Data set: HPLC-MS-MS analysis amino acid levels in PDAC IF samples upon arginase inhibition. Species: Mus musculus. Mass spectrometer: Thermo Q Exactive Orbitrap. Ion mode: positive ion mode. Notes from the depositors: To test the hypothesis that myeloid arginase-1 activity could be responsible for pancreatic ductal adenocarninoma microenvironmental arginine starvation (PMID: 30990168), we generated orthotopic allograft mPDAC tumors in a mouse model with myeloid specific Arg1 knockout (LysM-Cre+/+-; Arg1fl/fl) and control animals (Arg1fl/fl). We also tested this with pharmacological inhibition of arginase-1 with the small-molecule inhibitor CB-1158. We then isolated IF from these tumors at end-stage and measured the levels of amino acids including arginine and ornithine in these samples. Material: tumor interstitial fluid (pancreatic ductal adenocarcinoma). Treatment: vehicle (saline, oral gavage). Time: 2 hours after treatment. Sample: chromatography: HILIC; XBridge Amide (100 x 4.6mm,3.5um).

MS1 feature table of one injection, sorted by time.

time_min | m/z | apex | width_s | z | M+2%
5.99 | 137.9434 | 4.3e4 | 30 | - | -
5.99 | 212.1643 | 4.3e4 | 10 | - | -
5.99 | 223.1049 | 3.3e4 | 6 | - | -
6.02 | 138.9381 | 3.1e5 | 32 | - | -
6.02 | 266.1959 | 1.2e5 | 12 | - | -
6.02 | 276.1988 | 1.2e5 | 9 | - | -
6.02 | 239.0788 | 1.1e5 | 10 | - | -
6.02 | 288.2277 | 9.0e4 | 10 | - | -
6.02 | 217.1043 | 8.8e4 | 9 | - | -
6.02 | 459.3511 | 6.1e4 | 7 | - | -
6.02 | 288.1777 | 5.4e4 | 9 | - | -
6.02 | 400.2908 | 3.8e4 | 6 | - | -
6.04 | 303.1200 | 8.8e5 | 7 | 1 | 8
6.04 | 289.2230 | 7.6e5 | 9 | 1 | -
6.04 | 282.1907 | 5.8e5 | 7 | 1 | -
6.04 | 259.1763 | 3.6e5 | 9 | 1 | -
6.04 | 386.2894 | 2.3e5 | 10 | 1 | -
6.04 | 338.2318 | 2.2e5 | 7 | - | -
6.04 | 388.3051 | 1.3e5 | 7 | - | -
6.04 | 231.1700 | 1.1e5 | 10 | - | -
6.04 | 183.1126 | 9.9e4 | 13 | - | -
6.04 | 480.2773 | 6.3e4 | 16 | - | -
6.04 | 269.1260 | 6.2e4 | 10 | - | -
6.04 | 253.1518 | 5.6e4 | 7 | - | -
6.04 | 127.0500 | 4.8e4 | 9 | - | -
6.04 | 217.1657 | 4.3e4 | 6 | - | -
6.04 | 260.2218 | 3.9e4 | 12 | - | -
6.04 | 244.2269 | 3.7e4 | 7 | - | -
6.04 | 301.1865 | 3.6e4 | 22 | - | -
6.04 | 98.0712 | 3.5e4 | 55 | - | -
6.04 | 302.2433 | 3.3e4 | 12 | - | -
6.06 | 274.1832 | 5.9e5 | 7 | 1 | -
6.06 | 246.2061 | 4.5e5 | 15 | 1 | -
6.06 | 248.2111 | 3.8e5 | 7 | 2 | -
6.06 | 384.2738 | 2.8e5 | 6 | - | -
6.06 | 478.3994 | 1.4e5 | 7 | - | -
6.06 | 154.0861 | 1.3e5 | 12 | - | -
6.06 | 495.4149 | 1.0e5 | 4 | - | -
6.06 | 168.1130 | 7.9e4 | 10 | - | -
6.06 | 286.2484 | 7.4e4 | 15 | - | -
6.06 | 190.9442 | 5.3e4 | 9 | - | -
6.06 | 152.0705 | 3.7e4 | 14 | - | -
6.06 | 212.1429 | 3.6e4 | 6 | - | -
6.06 | 230.2110 | 3.6e4 | 14 | - | -
6.06 | 276.2164 | 3.3e4 | 6 | - | -
6.09 | 172.9723 | 3.8e5 | 12 | - | -
6.09 | 188.9461 | 3.6e5 | 12 | - | -
6.09 | 174.1851 | 3.2e5 | 7 | - | -
6.09 | 153.0899 | 3.0e5 | 19 | - | -
6.09 | 445.2322 | 1.1e5 | 9 | - | -
6.09 | 156.9982 | 1.0e5 | 12 | - | -
6.09 | 232.9932 | 8.3e4 | 12 | - | -
6.09 | 275.0676 | 6.1e4 | 7 | - | -
6.09 | 192.2308 | 3.8e4 | 19 | - | -
6.09 | 161.0919 | 3.2e4 | 17 | - | -
6.11 | 197.0394 | 4.3e5 | 10 | - | -
6.11 | 156.8451 | 3.2e5 | 12 | - | -
6.11 | 117.1133 | 3.2e5 | 19 | - | -
6.11 | 312.2164 | 1.5e5 | 9 | - | -
6.11 | 154.0497 | 1.2e5 | 10 | - | -
6.11 | 360.2737 | 9.4e4 | 9 | - | -
6.11 | 217.0193 | 8.0e4 | 12 | - | -
6.11 | 177.0657 | 6.8e4 | 10 | - | -
6.11 | 191.0215 | 6.0e4 | 9 | - | -
6.11 | 113.0344 | 5.4e4 | 10 | - | -
6.11 | 160.8411 | 4.5e4 | 9 | - | -
6.14 | 158.8430 | 3.4e5 | 12 | - | -
6.14 | 142.8691 | 1.5e5 | 12 | - | -
6.14 | 140.8711 | 1.4e5 | 12 | - | -
6.14 | 175.0476 | 6.8e4 | 7 | - | -
6.16 | 358.2580 | 2.4e5 | 10 | 1 | -
6.16 | 262.9818 | 1.1e5 | 26 | - | -
6.16 | 336.2159 | 9.1e4 | 7 | - | -
6.16 | 223.0080 | 6.8e4 | 19 | - | -
6.16 | 147.0761 | 5.8e4 | 10 | - | -
6.16 | 287.2325 | 5.7e4 | 7 | - | -
6.16 | 241.9597 | 5.4e4 | 12 | - | -
6.16 | 209.1142 | 4.9e4 | 6 | - | -
6.16 | 463.2295 | 4.8e4 | 6 | - | -
6.16 | 243.9578 | 4.8e4 | 12 | - | -
6.16 | 241.0929 | 4.6e4 | 7 | - | -
6.16 | 338.9664 | 4.1e4 | 20 | - | -
6.16 | 318.2270 | 4.0e4 | 6 | - | -
6.16 | 156.9837 | 3.2e4 | 23 | - | -
6.19 | 122.0811 | 5.5e5 | 48 | - | -
6.19 | 287.1249 | 4.3e5 | 9 | 1 | -
6.19 | 168.0653 | 3.7e5 | 11 | 1 | -
6.19 | 369.1068 | 3.1e5 | 7 | 1 | -
6.19 | 214.1587 | 1.9e5 | 7 | - | -
6.19 | 353.1329 | 1.2e5 | 7 | - | -
6.19 | 241.2032 | 1.1e5 | 6 | - | -
6.19 | 200.1642 | 1.0e5 | 9 | - | -
6.19 | 181.0200 | 8.4e4 | 24 | - | -
6.19 | 150.0548 | 8.2e4 | 11 | - | -
6.19 | 325.0806 | 8.0e4 | 9 | - | -
6.19 | 198.0103 | 7.8e4 | 27 | - | -
6.19 | 300.2164 | 6.0e4 | 10 | - | -
6.19 | 360.9579 | 5.8e4 | 24 | - | -
6.21 | 468.2565 | 1.9e5 | 8 | 2 | -
6.21 | 487.2347 | 9.2e4 | 8 | 2 | -
6.21 | 486.8148 | 5.8e4 | 6 | - | -
6.21 | 170.0809 | 4.3e4 | 11 | - | -
6.23 | 457.7936 | 4.3e5 | 7 | 2 | -
6.23 | 490.2703 | 4.0e5 | 8 | 2 | -
6.23 | 387.2135 | 3.3e5 | 10 | - | -
6.23 | 389.2040 | 1.3e5 | 4 | - | -
6.23 | 245.0992 | 8.3e4 | 10 | - | -
6.23 | 216.1592 | 6.9e4 | 13 | - | -
6.23 | 225.1958 | 6.4e4 | 24 | - | -
6.23 | 337.1422 | 4.5e4 | 11 | - | -
6.23 | 481.1591 | 4.3e4 | 6 | - | -
6.23 | 202.9938 | 4.3e4 | 42 | - | -
6.23 | 446.2380 | 3.9e4 | 7 | - | -
6.23 | 238.9871 | 3.3e4 | 13 | - | -
6.23 | 225.1889 | 3.2e4 | 76 | - | -
6.23 | 310.2211 | 3.2e4 | 10 | - | -
6.26 | 388.2685 | 5.8e5 | 7 | 1 | -
6.26 | 409.1977 | 4.5e5 | 7 | 1 | -
6.26 | 206.0771 | 3.4e5 | 14 | 1 | 14
6.26 | 116.7936 | 2.6e5 | 8 | - | -
6.26 | 185.0211 | 2.5e5 | 23 | - | -
6.26 | 262.2009 | 2.2e5 | 19 | - | -
6.26 | 335.2211 | 2.1e5 | 7 | - | -
6.26 | 243.0978 | 1.6e5 | 7 | - | -
6.26 | 472.7984 | 1.4e5 | 7 | 2 | -
6.26 | 124.9996 | 1.2e5 | 7 | - | -
6.26 | 393.2246 | 1.2e5 | 7 | - | -
6.26 | 467.5538 | 1.1e5 | 6 | - | -
6.26 | 494.8103 | 1.1e5 | 6 | - | -
6.26 | 140.1078 | 1.1e5 | 47 | - | -
6.26 | 155.0869 | 9.2e4 | 19 | - | -
6.26 | 323.0651 | 8.3e4 | 7 | - | -
6.26 | 482.2847 | 8.2e4 | 7 | - | -
6.26 | 422.1945 | 8.0e4 | 4 | - | -
6.26 | 450.7863 | 7.9e4 | 6 | - | -
6.26 | 491.1465 | 7.2e4 | 6 | - | -
6.26 | 181.0366 | 6.9e4 | 23 | - | -
6.26 | 240.0274 | 6.6e4 | 10 | - | -
6.26 | 176.1432 | 6.5e4 | 7 | - | -
6.26 | 261.0731 | 6.4e4 | 8 | - | -
6.26 | 185.1281 | 6.4e4 | 8 | - | -
6.26 | 121.0502 | 6.0e4 | 6 | - | -
6.26 | 89.0571 | 6.0e4 | 6 | - | -
6.26 | 483.2619 | 6.0e4 | 7 | - | -
6.26 | 317.2102 | 5.7e4 | 7 | - | -
6.26 | 117.0444 | 5.3e4 | 6 | - | -
6.26 | 217.0492 | 4.3e4 | 10 | - | -
6.26 | 241.0254 | 3.9e4 | 10 | - | -
6.26 | 143.0814 | 3.7e4 | 39 | - | -
6.26 | 390.3207 | 3.5e4 | 10 | - | -
6.26 | 147.1126 | 3.4e4 | 36 | - | -
6.28 | 150.0581 | 4.7e5 | 10 | - | -
6.28 | 332.2425 | 3.4e5 | 6 | - | -
6.28 | 240.0652 | 2.7e5 | 14 | - | -
6.28 | 218.0333 | 2.1e5 | 13 | - | -
6.28 | 423.1531 | 9.8e4 | 7 | - | -
6.28 | 184.0453 | 9.0e4 | 20 | - | -
6.28 | 226.0474 | 7.8e4 | 14 | - | -
6.28 | 101.0931 | 6.6e4 | 6 | - | -
6.28 | 208.0635 | 6.3e4 | 11 | - | -
6.28 | 476.2281 | 6.1e4 | 6 | - | -
6.28 | 313.0668 | 4.3e4 | 7 | - | -
6.28 | 204.0156 | 3.9e4 | 11 | - | -
6.28 | 436.9434 | 3.7e4 | 11 | - | -
6.28 | 254.9607 | 3.6e4 | 13 | - | -
6.28 | 245.0422 | 3.6e4 | 14 | - | -
6.28 | 129.0657 | 3.3e4 | 71 | - | -
6.30 | 183.0612 | 2.6e5 | 20 | - | -
6.30 | 188.0139 | 2.6e5 | 10 | 1 | -
6.30 | 158.0122 | 1.9e5 | 23 | - | -
6.30 | 180.9782 | 1.9e5 | 24 | - | -
6.30 | 339.0168 | 1.8e5 | 16 | - | -
6.30 | 453.1666 | 1.6e5 | 6 | - | -
6.30 | 242.0525 | 1.4e5 | 16 | - | -
6.30 | 166.0512 | 1.2e5 | 24 | - | -
6.30 | 410.3371 | 1.1e5 | 7 | - | -
6.30 | 429.3174 | 9.3e4 | 7 | - | -
6.30 | 247.1075 | 8.9e4 | 7 | - | -
6.30 | 224.0876 | 8.9e4 | 14 | - | -
6.30 | 239.9769 | 8.6e4 | 27 | - | -
6.30 | 86.0599 | 8.0e4 | 13 | - | -
6.30 | 456.1322 | 7.2e4 | 9 | - | -
6.30 | 315.1336 | 7.1e4 | 9 | - | -
6.30 | 263.0313 | 6.8e4 | 8 | - | -
6.30 | 354.9407 | 5.7e4 | 19 | - | -
6.30 | 323.0392 | 5.4e4 | 13 | - | -
6.30 | 206.0271 | 5.0e4 | 22 | - | -
6.30 | 414.2140 | 4.7e4 | 10 | - | -
6.30 | 418.1751 | 4.5e4 | 9 | - | -
6.30 | 124.0239 | 4.3e4 | 20 | - | -
6.30 | 161.9926 | 4.3e4 | 13 | - | -
6.30 | 420.1921 | 4.1e4 | 7 | - | -
6.30 | 394.2884 | 3.6e4 | 46 | - | -
6.30 | 379.9924 | 3.4e4 | 14 | - | -
6.33 | 199.0010 | 6.3e5 | 56 | - | -
6.33 | 128.0705 | 6.1e5 | 10 | 1 | -
6.33 | 145.0970 | 6.0e5 | 9 | - | -
6.33 | 196.9521 | 3.8e5 | 26 | - | -
6.33 | 278.9552 | 3.7e5 | 26 | - | -
6.33 | 294.9289 | 3.2e5 | 16 | - | -
6.33 | 297.9906 | 2.2e5 | 17 | - | -
6.33 | 146.0187 | 1.9e5 | 32 | - | -
6.33 | 208.1111 | 1.7e5 | 7 | - | -
6.33 | 225.0717 | 1.3e5 | 16 | - | -
6.33 | 316.2337 | 1.2e5 | 6 | - | -
6.33 | 181.0217 | 1.1e5 | 19 | - | -
6.33 | 183.0243 | 8.5e4 | 24 | - | -
6.33 | 172.1523 | 7.2e4 | 14 | - | -
6.33 | 296.9270 | 6.3e4 | 33 | - | -
6.33 | 111.0439 | 6.1e4 | 7 | - | -
6.33 | 197.9604 | 5.1e4 | 20 | - | -
6.33 | 141.0049 | 4.4e4 | 23 | - | -
6.33 | 214.9625 | 4.4e4 | 24 | - | -
6.33 | 158.9958 | 4.0e4 | 17 | - | -
6.33 | 270.8845 | 3.6e4 | 6 | - | -
6.33 | 183.0323 | 3.5e4 | 20 | - | -
6.35 | 263.2164 | 2.2e5 | 9 | 2 | -
6.35 | 141.1384 | 9.9e4 | 7 | - | -
6.35 | 393.2465 | 7.6e4 | 9 | - | -
6.35 | 139.1227 | 6.2e4 | 34 | - | -
6.35 | 83.0629 | 5.7e4 | 40 | - | -
6.35 | 409.2200 | 4.8e4 | 7 | - | -
6.35 | 183.1489 | 4.1e4 | 27 | - | -
6.38 | 426.3207 | 2.7e5 | 7 | 1 | -
6.38 | 163.1327 | 2.2e5 | 20 | - | -
6.38 | 380.2552 | 1.0e5 | 7 | - | -
6.38 | 175.9896 | 8.3e4 | 14 | - | -
6.38 | 296.1366 | 8.2e4 | 9 | - | -
6.38 | 113.0708 | 6.0e4 | 14 | - | -
6.38 | 219.0131 | 4.9e4 | 13 | - | -
6.38 | 222.0420 | 4.1e4 | 17 | - | -
6.40 | 172.0400 | 2.1e5 | 11 | - | -
6.40 | 217.0161 | 1.5e5 | 14 | - | -
6.40 | 142.1590 | 1.2e5 | 9 | - | -
6.40 | 288.1778 | 8.7e4 | 7 | - | -
6.40 | 417.0834 | 8.7e4 | 7 | - | -
6.40 | 280.1626 | 7.7e4 | 9 | - | -
6.40 | 186.0540 | 7.5e4 | 20 | - | -
6.40 | 217.1042 | 6.9e4 | 20 | - | -
6.40 | 256.2085 | 5.6e4 | 7 | - | -
6.40 | 478.1966 | 5.3e4 | 7 | - | -
6.40 | 249.9221 | 4.7e4 | 16 | - | -
6.40 | 330.2269 | 4.4e4 | 6 | - | -
6.40 | 234.9371 | 3.4e4 | 14 | - | -
6.42 | 379.1272 | 4.3e5 | 9 | 1 | -
6.42 | 319.1632 | 3.9e5 | 6 | - | -
6.42 | 236.0218 | 3.5e5 | 12 | - | -
6.42 | 262.1057 | 3.4e5 | 6 | - | -
6.42 | 154.0973 | 2.2e5 | 7 | - | -
6.42 | 321.1587 | 1.5e5 | 6 | - | -
6.42 | 396.1538 | 1.4e5 | 9 | - | -
6.42 | 264.1013 | 1.3e5 | 6 | - | -
6.42 | 238.0189 | 1.0e5 | 12 | - | -
6.42 | 200.0437 | 9.5e4 | 9 | - | -
6.42 | 170.0922 | 8.5e4 | 7 | - | -
6.42 | 140.0128 | 8.1e4 | 9 | - | -
6.42 | 266.1514 | 7.9e4 | 9 | - | -
6.42 | 233.0782 | 7.3e4 | 13 | - | -
6.42 | 179.0079 | 6.4e4 | 7 | - | -
6.42 | 140.0817 | 6.1e4 | 13 | - | -
6.42 | 97.9912 | 6.0e4 | 37 | - | -
6.42 | 210.1345 | 5.9e4 | 6 | - | -
6.42 | 250.1775 | 5.4e4 | 6 | - | -
6.42 | 196.9923 | 5.3e4 | 10 | - | -
6.42 | 177.0181 | 5.3e4 | 16 | - | -
6.42 | 156.1131 | 4.9e4 | 12 | - | -
6.42 | 301.1042 | 4.8e4 | 6 | - | -
6.42 | 284.2328 | 4.8e4 | 20 | - | -
6.42 | 180.1592 | 4.8e4 | 34 | - | -
6.42 | 171.1126 | 4.8e4 | 9 | - | -
6.42 | 456.3310 | 4.5e4 | 6 | - | -
6.42 | 284.1850 | 4.2e4 | 12 | - | -
6.42 | 143.0296 | 3.8e4 | 14 | - | -
6.42 | 251.9192 | 3.8e4 | 13 | - | -
6.45 | 260.0663 | 6.2e5 | 12 | 1 | -
6.45 | 170.1286 | 5.0e5 | 13 | 1 | -
6.45 | 109.5316 | 4.1e5 | 7 | - | -
6.45 | 453.1666 | 3.8e5 | 4 | - | -
6.45 | 81.9878 | 3.1e5 | 43 | - | -
6.45 | 83.0215 | 2.8e5 | 9 | - | -
6.45 | 121.0719 | 2.5e5 | 9 | - | -
6.45 | 139.0177 | 2.5e5 | 40 | - | -
6.45 | 102.0338 | 2.4e5 | 9 | - | -
6.45 | 255.9770 | 2.3e5 | 7 | - | -
6.45 | 100.5263 | 2.2e5 | 7 | - | -
6.45 | 119.0345 | 2.2e5 | 9 | - | -
6.45 | 132.0500 | 2.1e5 | 9 | - | -
6.45 | 110.0292 | 2.0e5 | 6 | - | -
6.45 | 240.0031 | 2.0e5 | 9 | - | -
6.45 | 314.2796 | 1.9e5 | 7 | - | -
6.45 | 181.0389 | 1.9e5 | 10 | - | -
6.45 | 140.0453 | 1.7e5 | 7 | - | -
6.45 | 154.2151 | 1.6e5 | 26 | - | -
6.45 | 194.9954 | 1.6e5 | 12 | - | -
6.45 | 473.2636 | 1.5e5 | 10 | - | -
6.45 | 100.0287 | 1.5e5 | 9 | - | -
6.45 | 190.1435 | 1.4e5 | 9 | - | -
6.45 | 244.0888 | 1.3e5 | 10 | - | -
6.45 | 239.0501 | 1.3e5 | 13 | - | -
6.45 | 121.5412 | 1.2e5 | 6 | - | -
6.45 | 213.0632 | 1.2e5 | 6 | - | -
6.45 | 98.9954 | 1.2e5 | 10 | - | -
6.45 | 279.0721 | 1.2e5 | 9 | - | -
6.45 | 91.0232 | 1.1e5 | 9 | - | -
6.45 | 255.0277 | 1.1e5 | 9 | - | -
6.45 | 277.1044 | 1.1e5 | 27 | - | -
6.45 | 112.0383 | 1.0e5 | 7 | - | -
6.45 | 122.5536 | 8.3e4 | 6 | - | -
6.45 | 338.0765 | 7.7e4 | 6 | - | -
6.45 | 120.5420 | 7.7e4 | 6 | - | -
6.45 | 319.0707 | 7.5e4 | 6 | - | -
6.45 | 331.9881 | 7.4e4 | 12 | 3 | -
6.45 | 122.5470 | 7.3e4 | 7 | - | -
6.45 | 497.4787 | 6.5e4 | 19 | 2 | -
6.45 | 78.0662 | 6.4e4 | 10 | - | -
6.45 | 89.0685 | 6.3e4 | 10 | - | -
6.45 | 321.0591 | 6.3e4 | 9 | - | -
6.45 | 223.0327 | 6.0e4 | 9 | - | -
6.45 | 224.0291 | 5.9e4 | 7 | - | -
6.45 | 111.0391 | 5.5e4 | 6 | - | -
6.45 | 374.2527 | 5.0e4 | 6 | - | -
6.45 | 75.0916 | 5.0e4 | 24 | - | -
6.45 | 257.0248 | 4.9e4 | 7 | - | -
6.45 | 218.0067 | 4.9e4 | 13 | - | -
6.45 | 304.2477 | 4.8e4 | 6 | - | -
6.45 | 179.1034 | 4.6e4 | 6 | - | -
6.45 | 124.0481 | 4.5e4 | 7 | - | -
6.45 | 355.0762 | 4.1e4 | 6 | - | -
6.45 | 272.1854 | 3.4e4 | 7 | - | -
6.45 | 247.2093 | 3.4e4 | 6 | - | -
6.45 | 220.0368 | 3.2e4 | 6 | - | -
6.47 | 164.9349 | 6.1e5 | 12 | - | -
6.47 | 159.0073 | 5.6e5 | 16 | - | -
6.47 | 148.9610 | 5.5e5 | 12 | - | -
6.47 | 219.0287 | 3.4e5 | 16 | - | -
6.47 | 298.1410 | 2.7e5 | 6 | - | -
6.47 | 132.9871 | 2.7e5 | 10 | - | -
6.47 | 218.0445 | 2.2e5 | 16 | - | -
6.47 | 282.1672 | 1.3e5 | 7 | - | -
6.47 | 204.0268 | 1.2e5 | 16 | - | -
6.47 | 141.5528 | 1.1e5 | 7 | - | -
6.47 | 146.1711 | 9.8e4 | 24 | - | -
6.47 | 166.9331 | 8.9e4 | 10 | - | -
6.47 | 219.0045 | 8.8e4 | 13 | - | -
6.47 | 195.1490 | 7.5e4 | 7 | - | -
6.47 | 62.0369 | 7.3e4 | 10 | - | -
6.47 | 192.2308 | 6.4e4 | 29 | - | -
6.47 | 201.0312 | 5.6e4 | 13 | - | -
6.47 | 284.9792 | 5.3e4 | 7 | - | -
6.47 | 198.2089 | 5.2e4 | 10 | - | -
6.47 | 263.0953 | 5.1e4 | 7 | - | -
6.47 | 82.0262 | 4.8e4 | 30 | - | -
6.47 | 150.9592 | 4.1e4 | 9 | - | -
6.50 | 218.1748 | 3.9e5 | 9 | - | -
6.50 | 320.1809 | 1.5e5 | 19 | 1 | -
6.50 | 232.9399 | 7.7e4 | 17 | - | -
6.50 | 214.1547 | 6.8e4 | 9 | - | -
6.50 | 265.9734 | 6.1e4 | 13 | - | -
6.50 | 162.0547 | 5.9e4 | 7 | - | -
6.50 | 192.1381 | 3.7e4 | 14 | - | -
6.52 | 225.0829 | 1.2e5 | 19 | - | -
6.52 | 251.1024 | 6.6e4 | 7 | - | -
6.52 | 156.1017 | 6.0e4 | 9 | - | -
6.52 | 259.0710 | 4.6e4 | 14 | - | -
6.55 | 256.9844 | 2.4e5 | 20 | - | -
6.55 | 228.1618 | 2.3e5 | 10 | 2 | -
6.55 | 241.0111 | 2.2e5 | 19 | - | -
6.55 | 162.1276 | 1.2e5 | 9 | - | -
6.55 | 452.3584 | 9.3e4 | 9 | - | -
6.55 | 220.1364 | 8.3e4 | 7 | - | -
6.55 | 202.0670 | 7.7e4 | 17 | - | -
6.55 | 127.1228 | 7.1e4 | 27 | - | -
6.55 | 249.9998 | 6.5e4 | 10 | - | -
6.55 | 225.0333 | 5.9e4 | 19 | - | -
6.55 | 186.8280 | 5.6e4 | 22 | - | -
6.55 | 316.9961 | 4.0e4 | 17 | - | -
6.55 | 188.8252 | 3.9e4 | 20 | - | -
6.55 | 225.1343 | 3.8e4 | 23 | - | -
6.55 | 288.1912 | 3.6e4 | 7 | - | -
6.55 | 337.1446 | 3.5e4 | 10 | - | -
6.57 | 184.1806 | 1.2e5 | 32 | - | -
6.57 | 138.0912 | 5.5e4 | 21 | - | -
6.57 | 302.1704 | 4.7e4 | 17 | - | -
6.57 | 88.1120 | 4.2e4 | 28 | - | -
6.57 | 341.1560 | 3.5e4 | 9 | - | -
6.57 | 246.8401 | 3.3e4 | 10 | - | -
6.59 | 160.1329 | 1.8e5 | 9 | - | -
6.59 | 304.2112 | 1.3e5 | 9 | - | -
6.59 | 126.1276 | 1.1e5 | 9 | - | -
6.59 | 258.1697 | 7.0e4 | 17 | - | -
6.59 | 180.1379 | 6.6e4 | 6 | - | -
6.59 | 234.9613 | 3.9e4 | 10 | - | -
6.62 | 206.1146 | 2.7e5 | 9 | - | -
6.62 | 285.2281 | 8.6e4 | 10 | - | -
6.62 | 206.9817 | 5.2e4 | 9 | - | -
6.62 | 235.9750 | 4.2e4 | 12 | - | -
6.64 | 158.1650 | 3.2e5 | 22 | 1 | -
6.64 | 232.0489 | 1.3e5 | 10 | - | -
6.64 | 226.1911 | 1.0e5 | 9 | - | -
6.64 | 181.0199 | 8.9e4 | 21 | - | -
